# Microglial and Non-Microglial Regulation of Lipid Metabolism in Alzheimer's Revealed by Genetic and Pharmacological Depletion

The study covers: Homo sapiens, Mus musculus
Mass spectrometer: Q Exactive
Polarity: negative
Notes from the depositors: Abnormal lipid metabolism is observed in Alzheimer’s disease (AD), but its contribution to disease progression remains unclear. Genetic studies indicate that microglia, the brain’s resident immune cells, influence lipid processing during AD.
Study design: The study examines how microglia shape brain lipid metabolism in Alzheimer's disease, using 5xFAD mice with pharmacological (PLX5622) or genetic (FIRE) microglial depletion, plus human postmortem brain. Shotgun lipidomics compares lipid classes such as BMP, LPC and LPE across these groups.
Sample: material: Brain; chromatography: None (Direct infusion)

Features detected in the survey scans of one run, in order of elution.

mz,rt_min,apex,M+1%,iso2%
754.548,1.88,3.5e4,-,-
919.595,1.88,3.4e4,-,-
759.470,1.88,4.1e4,-,-
659.517,1.88,3.1e4,-,-
629.373,1.88,3.0e4,-,-
890.680,1.89,3.9e4,-,-
886.441,1.91,4.0e4,-,-
851.609,1.91,3.9e4,-,-
830.624,1.91,3.4e4,-,-
921.925,1.93,4.1e4,-,-
832.541,1.94,4.2e4,-,-
628.380,1.94,3.8e4,-,-
770.566,1.94,3.3e4,-,-
726.452,1.94,3.9e4,-,-
667.941,1.94,3.7e4,-,-
531.302,1.94,3.1e4,-,-
846.478,1.94,3.0e4,-,-
659.517,1.95,3.6e4,-,-
746.556,1.96,4.0e4,-,-
877.668,1.96,3.7e4,-,-
715.565,1.96,3.7e4,-,-
858.654,1.97,4.1e4,-,-
870.618,1.99,3.2e4,-,-
591.399,2.00,3.3e4,-,-
605.469,2.01,3.4e4,-,-
941.801,2.01,3.3e4,-,-
689.482,2.01,3.9e4,-,-
746.408,2.02,4.2e4,-,-
887.843,2.02,3.7e4,-,-
890.680,2.02,3.4e4,-,-
919.596,2.02,3.3e4,-,-
888.932,2.03,2.6e4,-,-
923.609,2.04,4.2e4,-,-
655.504,2.04,4.0e4,-,-
717.937,2.04,3.8e4,-,-
718.534,2.04,3.6e4,-,-
654.556,2.05,3.3e4,-,-
861.546,2.05,2.6e4,-,-
806.499,2.06,4.1e4,-,-
509.373,2.06,4.1e4,-,-
844.484,2.06,3.3e4,-,-
685.588,2.06,3.3e4,-,-
523.228,2.06,2.4e4,-,-
821.466,2.07,3.8e4,-,-
952.927,2.07,3.5e4,-,-
820.539,2.07,3.1e4,-,-
530.372,2.08,3.9e4,-,-
634.945,2.08,3.6e4,-,-
604.948,2.08,3.2e4,-,-
776.477,2.09,4.0e4,-,-
889.668,2.09,3.6e4,-,-
506.322,2.09,3.3e4,-,-
950.441,2.09,3.3e4,-,-
584.948,2.09,3.2e4,-,-
873.519,2.10,3.9e4,-,-
667.941,2.10,3.3e4,-,-
780.408,2.13,3.2e4,-,-
856.495,2.14,4.1e4,-,-
848.516,2.15,4.2e4,-,-
726.452,2.15,4.2e4,-,-
852.524,2.15,3.5e4,-,-
651.472,2.15,3.5e4,-,-
605.470,2.15,3.4e4,-,-
845.543,2.15,3.2e4,-,-
819.571,2.15,3.9e4,-,-
628.380,2.15,3.5e4,-,-
925.921,2.16,3.9e4,-,-
952.927,2.17,4.2e4,-,-
588.953,2.17,3.7e4,-,-
955.927,2.17,2.9e4,-,-
740.424,2.20,3.6e4,-,-
680.571,2.20,3.3e4,-,-
823.540,2.20,3.1e4,-,-
654.556,2.20,2.8e4,-,-
684.942,2.20,2.7e4,-,-
802.493,2.20,2.5e4,-,-
941.800,2.21,3.6e4,-,-
904.594,2.22,2.7e4,-,-
858.654,2.22,3.8e4,-,-
830.624,2.22,3.5e4,-,-
821.485,2.22,2.8e4,-,-
873.592,2.22,2.7e4,-,-
876.482,2.23,3.6e4,-,-
898.506,2.24,4.2e4,-,-
567.443,2.24,3.1e4,-,-
747.432,2.25,3.1e4,-,-
776.495,2.25,3.0e4,-,-
676.945,2.26,4.0e4,-,-
910.548,2.26,3.8e4,-,-
872.633,2.26,3.5e4,-,-
675.938,2.26,3.2e4,-,-
680.571,2.27,3.8e4,-,-
952.927,2.27,3.7e4,-,-
685.587,2.27,3.2e4,-,-
620.942,2.27,2.6e4,-,-
760.944,2.28,4.1e4,-,-
887.843,2.28,3.7e4,-,-
530.372,2.28,3.7e4,-,-
921.846,2.28,3.4e4,-,-
830.624,2.29,3.2e4,-,-
641.525,2.29,3.0e4,-,-
856.533,2.29,2.9e4,-,-
808.927,2.30,2.8e4,-,-
987.916,2.31,3.0e4,-,-
903.520,2.32,3.4e4,-,-
904.594,2.32,3.0e4,-,-
776.477,2.33,3.8e4,-,-
917.510,2.33,3.5e4,-,-
870.617,2.33,3.4e4,-,-
873.519,2.33,3.4e4,-,-
651.473,2.33,3.2e4,-,-
820.639,2.33,2.9e4,-,-
654.556,2.33,2.8e4,-,-
717.938,2.34,4.2e4,-,-
767.934,2.34,4.1e4,-,-
532.296,2.34,3.8e4,-,-
879.522,2.34,3.7e4,-,-
970.937,2.34,3.7e4,-,-
936.915,2.34,3.3e4,-,-
530.372,2.35,4.2e4,-,-
795.593,2.36,3.5e4,-,-
655.504,2.37,4.0e4,-,-
884.444,2.37,3.9e4,-,-
850.566,2.37,3.8e4,-,-
886.442,2.37,3.4e4,-,-
833.502,2.38,4.2e4,-,-
944.506,2.38,4.1e4,-,-
730.562,2.38,3.3e4,-,-
604.476,2.38,2.9e4,-,-
814.718,2.39,3.6e4,-,-
802.493,2.43,3.6e4,-,-
641.525,2.43,2.8e4,-,-
889.668,2.43,2.7e4,-,-
792.564,2.44,4.1e4,-,-
877.669,2.44,3.4e4,-,-
843.591,2.44,2.9e4,-,-
759.469,2.45,3.2e4,-,-
754.548,2.46,3.7e4,-,-
833.517,2.47,4.0e4,-,-
788.939,2.47,3.1e4,-,-
847.502,2.48,4.2e4,-,-
838.536,2.48,4.2e4,-,-
806.499,2.48,4.1e4,-,-
800.562,2.48,4.0e4,-,-
754.512,2.48,3.9e4,-,-
946.577,2.48,3.8e4,-,-
858.924,2.48,3.4e4,-,-
820.537,2.48,2.7e4,-,-
805.471,2.49,4.2e4,-,-
879.497,2.49,3.4e4,-,-
952.927,2.49,3.1e4,-,-
604.948,2.49,3.2e4,-,-
770.565,2.50,3.5e4,-,-
866.500,2.52,3.5e4,-,-
702.541,2.54,4.1e4,-,-
855.520,2.54,4.1e4,-,-
877.668,2.54,3.6e4,-,-
791.597,2.54,3.6e4,-,-
851.517,2.54,2.9e4,-,-
506.322,2.54,2.9e4,-,-
821.465,2.55,3.9e4,-,-
680.571,2.55,3.5e4,-,-
758.566,2.55,3.4e4,-,-
872.633,2.55,3.4e4,-,-
807.675,2.56,3.6e4,-,-
856.496,2.56,4.2e4,-,-
814.513,2.56,3.4e4,-,-
558.330,2.57,4.1e4,-,-
819.571,2.57,3.9e4,-,-
751.581,2.57,2.7e4,-,-
795.594,2.57,2.7e4,-,-
873.593,2.58,3.8e4,-,-
747.432,2.58,3.8e4,-,-
820.602,2.58,3.6e4,-,-
807.569,2.58,2.9e4,-,-
921.925,2.59,3.5e4,-,-
856.516,2.60,3.7e4,-,-
851.609,2.61,3.9e4,-,-
824.526,2.61,3.1e4,-,-
626.525,2.61,3.0e4,-,-
530.372,2.63,3.6e4,-,-
654.556,2.63,3.2e4,-,-
851.588,2.65,2.8e4,-,-
783.528,2.66,3.8e4,-,-
567.443,2.66,3.7e4,-,-
824.351,2.66,3.1e4,-,-
628.379,2.66,3.0e4,-,-
754.494,2.67,4.1e4,-,-
782.405,2.67,4.0e4,-,-
864.612,2.67,3.6e4,-,-
830.624,2.68,2.9e4,-,-
819.571,2.68,2.7e4,-,-
746.408,2.69,3.7e4,-,-
944.506,2.70,4.0e4,-,-
754.512,2.70,4.2e4,-,-
910.549,2.70,4.1e4,-,-
988.840,2.70,3.8e4,-,-
903.520,2.70,3.1e4,-,-
866.515,2.70,3.1e4,-,-
856.497,2.71,3.3e4,-,-
936.914,2.73,3.7e4,-,-
530.372,2.74,4.1e4,-,-
626.525,2.74,3.8e4,-,-
975.917,2.74,3.5e4,-,-
855.933,2.74,3.1e4,-,-
532.369,2.75,2.7e4,-,-
808.927,2.76,3.2e4,-,-
752.941,2.76,2.5e4,-,-
523.228,2.76,2.5e4,-,-
987.916,2.76,3.1e4,-,-
875.489,2.77,4.0e4,-,-
805.471,2.77,3.6e4,-,-
880.610,2.77,3.2e4,-,-
604.476,2.77,3.2e4,-,-
911.463,2.77,2.7e4,-,-
625.941,2.77,2.6e4,-,-
781.512,2.78,4.0e4,-,-
776.477,2.78,2.7e4,-,-
721.500,2.79,4.1e4,-,-
746.557,2.79,3.8e4,-,-
845.542,2.79,3.7e4,-,-
641.524,2.79,2.9e4,-,-
631.541,2.79,2.8e4,-,-
877.669,2.79,2.6e4,-,-
871.558,2.80,4.2e4,-,-
820.602,2.80,3.5e4,-,-
888.932,2.83,2.9e4,-,-
855.520,2.84,3.9e4,-,-
656.572,2.84,3.3e4,-,-
911.463,2.84,3.1e4,-,-
923.609,2.84,2.8e4,-,-
753.559,2.84,2.6e4,-,-
898.506,2.86,3.7e4,-,-
809.932,2.86,2.9e4,-,-
680.572,2.86,2.7e4,-,-
917.510,2.87,3.9e4,-,-
818.578,2.87,3.8e4,-,-
718.529,2.87,3.4e4,-,-
908.637,2.88,4.1e4,-,-
809.588,2.88,3.9e4,-,-
760.483,2.88,3.8e4,-,-
805.471,2.88,3.8e4,-,-
620.942,2.88,3.6e4,-,-
838.537,2.88,2.4e4,-,-
660.951,2.90,4.1e4,-,-
759.937,2.90,4.1e4,-,-
987.916,2.90,3.6e4,-,-
581.431,2.90,3.7e4,-,-
792.565,2.92,4.0e4,-,-
851.608,2.92,3.5e4,-,-
532.296,2.92,3.3e4,-,-
626.525,2.93,3.0e4,-,-
845.542,2.94,3.3e4,-,-
808.927,2.94,2.6e4,-,-
847.503,2.94,2.5e4,-,-
820.602,2.95,3.6e4,-,-
558.330,2.95,3.6e4,-,-
776.477,2.95,3.2e4,-,-
735.551,2.95,3.1e4,-,-
830.624,2.95,2.7e4,-,-
747.432,2.96,4.1e4,-,-
870.618,2.96,3.9e4,-,-
895.577,2.96,3.9e4,-,-
660.951,2.97,3.7e4,-,-
590.497,2.97,3.6e4,-,-
880.605,2.98,4.2e4,-,-
746.556,2.98,3.8e4,-,-
809.561,2.98,3.7e4,-,-
955.926,2.98,3.5e4,-,-
877.668,2.98,3.4e4,-,-
819.571,2.98,3.1e4,-,-
864.612,2.98,3.0e4,-,-
659.517,2.99,3.4e4,-,-
858.653,3.02,3.7e4,-,-
654.556,3.02,3.5e4,-,-
975.917,3.03,4.1e4,-,-
780.408,3.03,3.8e4,-,-
936.915,3.04,3.6e4,-,-
530.372,3.05,4.0e4,-,-
852.934,3.05,3.8e4,-,-
807.569,3.06,3.8e4,-,-
792.564,3.07,3.8e4,-,-
754.512,3.09,3.1e4,-,-
714.504,3.09,3.1e4,-,-
904.513,3.11,4.0e4,-,-
814.719,3.11,3.9e4,-,-
847.502,3.11,3.9e4,-,-
629.373,3.11,3.4e4,-,-
651.472,3.11,3.3e4,-,-
880.607,3.11,4.1e4,-,-
715.565,3.11,3.7e4,-,-
814.513,3.11,3.3e4,-,-
903.520,3.11,3.3e4,-,-
876.482,3.12,3.8e4,-,-
783.529,3.12,3.8e4,-,-
830.624,3.12,3.3e4,-,-
746.556,3.13,3.5e4,-,-
626.525,3.13,3.1e4,-,-
923.608,3.14,3.9e4,-,-
741.500,3.14,3.9e4,-,-
893.617,3.14,3.5e4,-,-
861.545,3.14,3.3e4,-,-
855.520,3.15,4.2e4,-,-
655.504,3.15,4.1e4,-,-
895.577,3.15,3.9e4,-,-
864.612,3.15,3.2e4,-,-
760.483,3.16,3.8e4,-,-
591.399,3.16,3.6e4,-,-
873.593,3.16,3.3e4,-,-
946.577,3.17,4.1e4,-,-
832.540,3.17,3.5e4,-,-
936.915,3.17,3.3e4,-,-
851.587,3.17,3.2e4,-,-
838.536,3.17,4.0e4,-,-
776.477,3.17,4.0e4,-,-
845.542,3.18,4.0e4,-,-
792.564,3.18,3.8e4,-,-
806.498,3.18,3.4e4,-,-
659.517,3.18,3.2e4,-,-
975.917,3.19,3.1e4,-,-
824.527,3.19,3.0e4,-,-
747.432,3.20,4.0e4,-,-
654.556,3.20,3.7e4,-,-
873.520,3.20,3.2e4,-,-
877.623,3.24,3.7e4,-,-
710.947,3.24,2.6e4,-,-
620.942,3.25,3.7e4,-,-
604.947,3.25,3.4e4,-,-
754.493,3.27,4.0e4,-,-
561.403,3.29,2.9e4,-,-
847.502,3.31,3.7e4,-,-
923.609,3.31,3.4e4,-,-
832.541,3.31,2.9e4,-,-
577.259,3.32,3.7e4,-,-
814.718,3.32,3.0e4,-,-
911.462,3.33,2.6e4,-,-
886.441,3.34,3.7e4,-,-
866.499,3.34,3.7e4,-,-
864.612,3.34,3.5e4,-,-
848.563,3.34,3.3e4,-,-
858.654,3.34,2.9e4,-,-
818.578,3.35,2.7e4,-,-
776.495,3.36,3.9e4,-,-
655.504,3.36,3.8e4,-,-
746.556,3.36,3.6e4,-,-
721.500,3.36,3.6e4,-,-
641.525,3.36,3.4e4,-,-
851.588,3.36,2.6e4,-,-
944.506,3.37,3.9e4,-,-
747.432,3.37,3.5e4,-,-
591.400,3.37,2.4e4,-,-
925.921,3.38,4.0e4,-,-
770.566,3.38,3.8e4,-,-
904.513,3.38,3.7e4,-,-
852.934,3.38,3.0e4,-,-
770.932,3.38,3.7e4,-,-
530.371,3.38,3.7e4,-,-
819.571,3.40,3.7e4,-,-
772.581,3.40,3.6e4,-,-
625.942,3.40,3.3e4,-,-
760.483,3.40,3.2e4,-,-
975.917,3.41,4.1e4,-,-
800.562,3.41,3.8e4,-,-
754.549,3.41,3.7e4,-,-
776.477,3.41,3.6e4,-,-
785.486,3.41,3.6e4,-,-
742.494,3.41,3.3e4,-,-
681.500,3.42,3.8e4,-,-
590.497,3.42,3.3e4,-,-
746.408,3.42,3.3e4,-,-
531.302,3.42,3.0e4,-,-
824.527,3.43,3.4e4,-,-
917.510,3.43,3.1e4,-,-
833.502,3.44,3.7e4,-,-
626.525,3.44,3.6e4,-,-
759.469,3.47,3.4e4,-,-
873.593,3.47,3.1e4,-,-
955.927,3.48,3.2e4,-,-
559.406,3.49,3.9e4,-,-
530.372,3.49,3.4e4,-,-
856.497,3.51,4.0e4,-,-
886.441,3.51,3.7e4,-,-
876.482,3.52,3.8e4,-,-
820.481,3.52,3.5e4,-,-
851.608,3.52,3.0e4,-,-
880.606,3.52,4.1e4,-,-
884.444,3.52,3.8e4,-,-
847.502,3.52,3.6e4,-,-
873.520,3.52,3.5e4,-,-
845.543,3.52,3.5e4,-,-
776.495,3.52,3.2e4,-,-
506.322,3.52,2.9e4,-,-
780.407,3.53,3.5e4,-,-
604.476,3.53,3.4e4,-,-
641.524,3.54,3.3e4,-,-
864.612,3.54,3.2e4,-,-
746.557,3.55,3.9e4,-,-
590.497,3.57,3.5e4,-,-
858.654,3.57,3.0e4,-,-
849.593,3.58,3.8e4,-,-
